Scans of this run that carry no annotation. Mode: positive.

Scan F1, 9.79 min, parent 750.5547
{"peakList": [[239.237, 57], [313.276, 78], [353.307, 66], [575.502, 112], [576.508, 50], [605.538, 44], [607.529, 1000], [608.534, 493], [609.537, 129]]}

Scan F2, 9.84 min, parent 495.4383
{"peakList": [[173.060, 42], [175.077, 44], [181.147, 30], [214.121, 44], [245.118, 23], [247.245, 75], [253.044, 125], [254.047, 42], [269.156, 65], [289.205, 59], [309.113, 75], [310.114, 46], [313.182, 25], [320.196, 42], [327.110, 47], [353.162, 52], [365.167, 43], [366.176, 31], [367.168, 34], [418.371, 53], [422.244, 45], [445.374, 34], [478.262, 40], [480.349, 30], [491.047, 31], [492.341, 44], [493.341, 30], [493.543, 48], [495.438, 1000]]}

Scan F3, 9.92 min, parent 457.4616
{"peakList": [[179.119, 65], [185.102, 77], [207.213, 55], [217.193, 72], [219.215, 59], [231.137, 84], [233.095, 61], [234.224, 67], [235.238, 60], [249.255, 72], [256.158, 59], [256.189, 100], [269.282, 60], [277.281, 72], [305.323, 92], [311.341, 67], [319.338, 178], [320.342, 60], [334.247, 53], [337.339, 49], [347.386, 64], [347.785, 43], [348.360, 55], [361.381, 181], [365.392, 54], [397.330, 49], [403.427, 1000], [404.329, 44], [404.432, 292], [420.427, 88], [421.452, 73], [428.371, 59], [442.415, 49], [454.437, 60], [455.375, 72]]}

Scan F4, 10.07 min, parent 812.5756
{"peakList": [[184.074, 1000], [185.080, 70], [197.081, 53], [198.088, 46], [221.113, 41], [233.161, 78], [235.056, 41], [263.241, 59], [278.265, 75], [283.121, 47], [293.286, 44], [334.164, 51], [361.139, 48], [363.208, 63], [382.200, 44], [411.357, 42], [427.331, 52], [439.227, 61], [461.229, 54], [469.376, 44], [504.208, 48], [530.220, 79], [577.521, 48], [591.755, 62], [599.510, 54], [600.514, 47], [640.986, 44], [670.910, 44], [749.693, 61], [780.557, 154], [781.546, 73], [784.550, 56], [799.558, 43], [809.578, 53], [810.565, 61], [812.577, 128]]}

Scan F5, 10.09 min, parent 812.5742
{"peakList": [[184.074, 1000], [185.075, 165], [229.121, 43], [232.104, 54], [251.207, 44], [272.157, 50], [273.099, 46], [283.124, 124], [295.143, 45], [302.146, 61], [334.166, 47], [360.154, 82], [362.156, 91], [380.170, 92], [391.272, 51], [476.339, 45], [497.286, 52], [535.477, 48], [538.274, 42], [576.084, 48], [577.510, 103], [578.518, 43], [599.495, 79], [600.509, 66], [608.396, 54], [678.469, 44], [750.688, 49], [756.543, 46], [780.553, 125], [781.564, 47], [792.751, 45], [809.549, 47], [810.522, 53], [810.586, 70], [810.631, 136], [812.574, 56]]}

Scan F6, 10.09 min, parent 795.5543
{"peakList": [[195.110, 53], [197.080, 59], [233.114, 63], [244.070, 119], [246.085, 77], [268.101, 51], [277.217, 68], [287.088, 66], [310.208, 51], [313.176, 54], [345.263, 52], [350.725, 55], [359.285, 62], [395.337, 63], [484.162, 50], [504.717, 59], [507.283, 54], [556.263, 51], [633.543, 51], [655.518, 132], [693.513, 54], [694.537, 52], [721.514, 1000], [722.518, 400], [723.526, 183], [739.506, 50], [753.499, 378], [754.511, 102], [758.561, 78], [761.500, 51], [774.556, 51], [791.570, 68], [792.733, 68], [793.545, 101], [793.649, 98], [795.557, 164]]}

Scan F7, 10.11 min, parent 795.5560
{"peakList": [[184.068, 149], [195.112, 112], [198.973, 165], [215.134, 100], [235.059, 123], [247.241, 111], [254.127, 96], [279.177, 127], [339.166, 99], [339.289, 94], [349.186, 99], [364.248, 95], [413.083, 120], [441.228, 128], [471.262, 113], [487.232, 104], [510.395, 101], [633.537, 145], [634.547, 134], [655.532, 150], [656.514, 100], [674.558, 119], [693.383, 101], [705.515, 116], [721.522, 1000], [722.521, 792], [723.517, 182], [729.369, 99], [731.446, 126], [737.466, 113], [753.510, 562], [754.509, 295], [793.485, 180], [793.540, 138], [793.594, 122], [795.549, 383]]}

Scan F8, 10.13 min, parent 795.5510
{"peakList": [[184.069, 112], [195.118, 71], [218.051, 98], [219.175, 112], [244.071, 92], [245.190, 80], [246.088, 135], [264.266, 85], [265.214, 81], [270.124, 74], [323.233, 79], [327.086, 67], [345.290, 70], [347.164, 68], [412.242, 80], [441.248, 73], [493.376, 94], [513.451, 72], [519.399, 68], [573.490, 74], [655.524, 145], [705.502, 131], [721.517, 1000], [722.521, 660], [723.516, 100], [724.538, 88], [753.505, 414], [754.521, 127], [754.563, 110], [760.497, 79], [764.516, 97], [765.536, 69], [775.602, 68], [791.497, 93], [792.493, 108], [793.567, 148]]}

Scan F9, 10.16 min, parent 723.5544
{"peakList": [[239.237, 73], [265.254, 44], [266.255, 64], [549.486, 143], [550.492, 63], [551.496, 44], [565.510, 76], [577.520, 153], [578.522, 766], [579.526, 1000], [580.530, 271]]}

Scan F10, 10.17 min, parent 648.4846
{"peakList": [[217.121, 40], [219.213, 56], [237.221, 181], [254.250, 42], [286.141, 79], [309.290, 48], [322.156, 48], [333.292, 542], [334.299, 64], [351.300, 1000], [352.285, 582], [353.285, 65], [369.312, 999], [370.304, 140], [377.315, 52], [378.235, 52], [379.348, 41], [387.320, 321], [397.344, 363], [398.349, 67], [423.320, 48], [645.448, 58], [645.519, 48]]}

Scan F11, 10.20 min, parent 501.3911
{"peakList": [[469.365, 1000], [470.367, 358], [501.393, 833]]}

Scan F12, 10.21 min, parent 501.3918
{"peakList": [[469.366, 1000], [470.368, 191], [501.391, 936]]}

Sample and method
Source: Trachymyrmex septentrionalis fungus garden
Acquired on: maXis
This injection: extract: dichloromethane/methanol; method: C18 reversed phase, ESI, maXis Q-TOF; material: fungus garden
Study: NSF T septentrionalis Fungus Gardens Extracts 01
